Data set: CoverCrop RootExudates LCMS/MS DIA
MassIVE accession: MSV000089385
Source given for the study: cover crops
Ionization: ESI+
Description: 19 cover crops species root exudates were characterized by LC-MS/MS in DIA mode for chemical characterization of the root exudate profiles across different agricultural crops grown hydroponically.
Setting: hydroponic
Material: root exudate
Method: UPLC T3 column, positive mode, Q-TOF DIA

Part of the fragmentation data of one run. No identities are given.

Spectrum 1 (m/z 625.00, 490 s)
84.9598=947; 201.0472=1126; 265.1079=910; 279.0947=1174; 314.2850=1605; 316.3002=878; 326.2845=1063; 335.2198=1187; 411.1992=10000; 412.2025=1915

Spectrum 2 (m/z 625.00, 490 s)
84.9597=1028; 201.0468=1295; 279.0944=1327; 302.2852=948; 314.2846=1730; 316.3011=1205; 326.2855=1340; 335.2202=1372; 411.1999=10000; 412.2030=2002

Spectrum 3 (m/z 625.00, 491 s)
84.9597=1203; 201.0467=1429; 207.0660=1080; 279.0935=1373; 314.2858=2162; 316.3011=1356; 326.2843=1388; 335.2202=1444; 411.1993=10000; 412.2027=1919

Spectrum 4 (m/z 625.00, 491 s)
84.9603=1320; 201.0471=1655; 279.0945=1550; 314.2845=2144; 316.3009=1476; 326.2847=1517; 333.2040=1295; 335.2193=1387; 411.1996=10000; 412.2033=1866

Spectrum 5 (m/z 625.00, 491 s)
201.0477=2076; 207.0658=1523; 279.0936=1785; 314.2850=2634; 326.2835=1797; 335.2201=1666; 357.2245=4155; 401.1731=2023; 411.1989=10000; 412.2029=1769

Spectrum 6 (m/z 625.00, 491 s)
201.0465=2126; 207.0654=1766; 279.0935=2267; 314.2851=3193; 326.2849=2198; 333.2040=1801; 335.2194=1763; 357.2246=10000; 401.1723=3928; 411.1989=9595

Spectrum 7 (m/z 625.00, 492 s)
91.0546=1207; 201.0468=1232; 279.0943=1237; 314.2854=1675; 326.2849=1196; 357.2249=10000; 358.2290=1733; 401.1734=3413; 411.1999=4937; 615.3140=1368

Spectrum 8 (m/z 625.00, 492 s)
91.0546=1281; 201.0472=894; 304.3005=1550; 314.2851=1190; 326.2846=831; 357.2250=10000; 358.2283=1733; 401.1727=2791; 411.1995=3108; 615.3137=2202

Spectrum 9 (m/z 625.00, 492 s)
91.0545=1605; 212.2377=1160; 304.3005=2390; 314.2842=860; 357.2249=10000; 358.2289=1672; 401.1726=2439; 411.1996=2581; 615.3145=4021; 616.3177=1362

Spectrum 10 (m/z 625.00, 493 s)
91.0546=2078; 212.2376=1729; 304.3003=3267; 357.2249=10000; 358.2288=1780; 391.2446=905; 401.1727=2389; 411.1989=2739; 615.3141=7368; 616.3172=2410

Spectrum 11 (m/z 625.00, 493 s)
91.0545=2063; 212.2375=1702; 304.3005=3438; 357.2247=7729; 358.2282=1399; 391.2457=1236; 401.1724=1902; 411.1987=2703; 615.3140=10000; 616.3173=3345

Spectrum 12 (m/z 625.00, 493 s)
91.0544=1542; 212.2378=1204; 304.3004=2502; 357.2248=4980; 375.2499=1174; 391.2450=1078; 401.1729=1263; 411.1989=2610; 615.3138=10000; 616.3178=3333

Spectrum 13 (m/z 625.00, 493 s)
91.0543=1250; 207.0656=961; 304.3001=1808; 357.2247=3054; 375.2497=1613; 391.2444=1182; 411.1992=2983; 415.2312=1032; 615.3141=10000; 616.3178=3408

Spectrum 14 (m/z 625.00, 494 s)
91.0547=1059; 304.3004=1315; 357.2244=2010; 375.2501=2354; 391.2449=1202; 401.1736=1072; 411.1994=3975; 415.2310=1478; 615.3138=10000; 616.3179=3242

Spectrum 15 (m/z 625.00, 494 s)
265.1065=1125; 314.2849=1172; 357.2237=1306; 375.2502=2778; 391.2449=1342; 401.1732=1567; 411.1993=5513; 415.2299=1758; 615.3138=10000; 616.3173=3372

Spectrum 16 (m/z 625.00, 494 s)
207.0658=1322; 314.2847=1272; 337.1048=1239; 375.2496=2338; 391.2449=1444; 401.1731=1870; 411.1994=6489; 415.2304=1652; 615.3140=10000; 616.3184=3376

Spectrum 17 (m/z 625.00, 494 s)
207.0652=1176; 314.2842=1226; 337.1053=2128; 375.2495=1345; 391.2455=1422; 401.1736=1475; 411.1994=5229; 415.2307=1121; 615.3138=10000; 616.3177=3296

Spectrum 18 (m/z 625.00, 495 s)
207.0656=1171; 265.1078=959; 314.2850=936; 337.1054=2563; 391.2450=1320; 401.1732=908; 411.1998=3853; 615.3142=10000; 616.3179=3284; 617.3224=950

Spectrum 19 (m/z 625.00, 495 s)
149.0239=745; 207.0657=1099; 265.1076=945; 314.2846=792; 337.1053=2805; 391.2453=1284; 411.1996=2903; 615.3144=10000; 616.3181=3381; 617.3228=1003

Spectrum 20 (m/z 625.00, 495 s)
149.0234=754; 207.0653=1061; 265.1078=914; 314.2849=803; 337.1055=3147; 391.2452=1232; 411.2000=2668; 615.3145=10000; 616.3184=3308; 617.3248=1039

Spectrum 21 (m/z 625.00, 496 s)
149.0236=798; 201.0472=772; 207.0664=1179; 265.1078=930; 337.1052=3333; 391.2449=1208; 411.2000=3057; 615.3142=10000; 616.3179=3313; 617.3245=1066

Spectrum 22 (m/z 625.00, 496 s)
207.0656=1218; 314.2847=1065; 337.1050=3708; 391.2462=1277; 401.1740=1030; 401.2509=1188; 411.1995=4307; 615.3141=10000; 616.3170=3096; 617.3238=1284

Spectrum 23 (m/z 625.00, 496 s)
201.0468=1277; 207.0659=1437; 314.2851=1443; 337.1055=3503; 391.2456=1552; 401.1730=2350; 401.2510=4346; 411.2003=5757; 615.3140=10000; 616.3168=3066

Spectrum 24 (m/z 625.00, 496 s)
207.0662=1528; 314.2843=1371; 328.2997=1365; 337.1051=2013; 401.1727=3533; 401.2509=10000; 402.2545=1851; 411.1992=4893; 615.3141=6919; 616.3184=2120

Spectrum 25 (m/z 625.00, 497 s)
185.1542=936; 201.0467=781; 279.0937=806; 337.2356=777; 401.1733=2332; 401.2512=10000; 402.2545=1855; 411.1995=2106; 615.3138=2905; 616.3170=897

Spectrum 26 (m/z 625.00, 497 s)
185.1534=999; 279.0948=494; 328.3003=543; 337.2353=492; 401.1732=1532; 401.2512=10000; 402.2548=2059; 411.2004=1021; 615.3143=1805; 616.3185=572

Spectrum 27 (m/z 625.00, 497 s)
185.1537=970; 201.0468=407; 328.2997=406; 401.1727=969; 401.2515=10000; 402.2549=1953; 411.2002=589; 615.3152=1294

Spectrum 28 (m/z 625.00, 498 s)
185.1539=1036; 328.3004=427; 401.1729=681; 401.2513=10000; 402.2550=1937; 411.2013=503; 459.2560=465; 615.3149=1204

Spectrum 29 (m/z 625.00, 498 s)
185.1537=1013; 201.0466=416; 328.3007=510; 401.1725=429; 401.2511=10000; 402.2545=1914; 411.2007=584; 459.2574=665; 485.2508=420; 615.3145=1157

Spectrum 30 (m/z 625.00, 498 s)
185.1539=1044; 279.0940=617; 328.3000=715; 401.2512=10000; 402.2550=1917; 411.2001=916; 459.2562=961; 485.2514=706; 497.2366=640; 615.3140=1285
